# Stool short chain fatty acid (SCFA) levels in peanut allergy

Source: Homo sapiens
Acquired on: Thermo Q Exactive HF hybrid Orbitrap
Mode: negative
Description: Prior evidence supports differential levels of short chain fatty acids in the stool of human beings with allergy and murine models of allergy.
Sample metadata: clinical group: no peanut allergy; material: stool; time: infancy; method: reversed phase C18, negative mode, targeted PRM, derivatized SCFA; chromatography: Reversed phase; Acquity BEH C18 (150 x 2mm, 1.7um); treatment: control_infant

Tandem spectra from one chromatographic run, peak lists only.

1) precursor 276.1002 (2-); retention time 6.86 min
MZ 61.9872 INT 999;
MZ 112.4482 INT 23;
MZ 106.4573 INT 22;
MZ 52.9071 INT 22;
MZ 168.9916 INT 21;
MZ 180.3286 INT 21;
MZ 111.7949 INT 21;
MZ 67.6972 INT 21;
MZ 58.6626 INT 21;
MZ 59.0758 INT 20

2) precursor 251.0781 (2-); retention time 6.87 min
MZ 213.1039 INT 999;
MZ 170.0979 INT 89;
MZ 137.0343 INT 77;
MZ 169.0913 INT 47;
MZ 215.1084 INT 45;
MZ 96.4446 INT 33;
MZ 90.0407 INT 31;
MZ 71.0013 INT 31

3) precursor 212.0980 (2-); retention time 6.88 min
MZ 212.0976 INT 999;
MZ 137.0348 INT 382;
MZ 169.0915 INT 280;
MZ 153.0519 INT 105;
MZ 168.0851 INT 93;
MZ 138.0409 INT 34;
MZ 152.0454 INT 31;
MZ 170.0977 INT 30;
MZ 122.0239 INT 20;
MZ 194.0864 INT 19;
MZ 178.0253 INT 17;
MZ 107.0365 INT 16;
MZ 165.0966 INT 16;
MZ 193.0809 INT 10

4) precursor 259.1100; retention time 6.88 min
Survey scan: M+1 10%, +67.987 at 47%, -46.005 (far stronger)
MZ 213.1037 INT 999;
MZ 137.0346 INT 143;
MZ 222.1516 INT 129;
MZ 201.9769 INT 111

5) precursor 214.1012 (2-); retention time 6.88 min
MZ 138.0387 INT 999;
MZ 171.1013 INT 915;
MZ 170.0957 INT 518;
MZ 137.0349 INT 516;
MZ 154.0561 INT 296;
MZ 153.0519 INT 187;
MZ 139.0453 INT 85;
MZ 196.0967 INT 78;
MZ 169.0920 INT 72;
MZ 167.1065 INT 71;
MZ 123.0274 INT 50;
MZ 195.0901 INT 45;
MZ 108.0399 INT 44;
MZ 151.0221 INT 25

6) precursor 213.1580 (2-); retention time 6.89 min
MZ 137.0349 INT 999;
MZ 170.0978 INT 818;
MZ 153.0522 INT 376;
MZ 169.0915 INT 344;
MZ 138.0405 INT 83;
MZ 195.0934 INT 57;
MZ 122.0235 INT 51;
MZ 107.0363 INT 49;
MZ 150.0184 INT 37;
MZ 123.0542 INT 36;
MZ 194.0870 INT 34;
MZ 178.0263 INT 33;
MZ 166.1022 INT 30

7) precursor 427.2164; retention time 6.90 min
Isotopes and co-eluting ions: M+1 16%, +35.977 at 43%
MZ 213.1040 INT 999;
MZ 170.0974 INT 126;
MZ 387.5683 INT 105;
MZ 58.5067 INT 103;
MZ 222.3406 INT 92;
MZ 54.1016 INT 88;
MZ 55.3228 INT 85

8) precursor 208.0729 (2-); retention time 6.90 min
MZ 208.0726 INT 999;
MZ 137.0348 INT 531;
MZ 165.0662 INT 410;
MZ 152.0458 INT 222;
MZ 190.0631 INT 36;
MZ 122.0238 INT 29;
MZ 107.0366 INT 27;
MZ 161.0714 INT 14;
MZ 150.0193 INT 14;
MZ 178.0251 INT 12;
MZ 150.0421 INT 11;
MZ 146.0468 INT 11

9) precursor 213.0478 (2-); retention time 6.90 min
MZ 137.0348 INT 999;
MZ 170.0976 INT 768;
MZ 153.0520 INT 343;
MZ 169.0914 INT 307;
MZ 138.0410 INT 77;
MZ 195.0933 INT 61;
MZ 122.0240 INT 52;
MZ 166.1028 INT 44;
MZ 107.0366 INT 44;
MZ 178.0251 INT 40;
MZ 150.0191 INT 39;
MZ 194.0869 INT 34

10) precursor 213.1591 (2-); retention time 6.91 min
MZ 137.0348 INT 999;
MZ 170.0977 INT 667;
MZ 153.0520 INT 329;
MZ 169.0915 INT 318;
MZ 138.0413 INT 90;
MZ 122.0238 INT 62;
MZ 195.0935 INT 49;
MZ 107.0364 INT 42;
MZ 194.0869 INT 37;
MZ 166.1030 INT 32;
MZ 178.0253 INT 31;
MZ 150.0186 INT 28;
MZ 154.0572 INT 21

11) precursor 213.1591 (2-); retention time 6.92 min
MZ 137.0348 INT 999;
MZ 170.0976 INT 692;
MZ 153.0520 INT 360;
MZ 169.0915 INT 317;
MZ 138.0414 INT 83;
MZ 107.0364 INT 59;
MZ 195.0933 INT 48;
MZ 122.0233 INT 45;
MZ 166.1027 INT 37;
MZ 178.0252 INT 36;
MZ 194.0875 INT 29;
MZ 150.0188 INT 28;
MZ 106.0289 INT 22

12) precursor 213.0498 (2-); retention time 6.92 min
MZ 137.0348 INT 999;
MZ 170.0978 INT 671;
MZ 153.0519 INT 319;
MZ 169.0916 INT 312;
MZ 138.0412 INT 70;
MZ 122.0234 INT 53;
MZ 107.0364 INT 42;
MZ 195.0932 INT 41;
MZ 166.1024 INT 38;
MZ 178.0254 INT 35;
MZ 150.0187 INT 33;
MZ 194.0863 INT 25
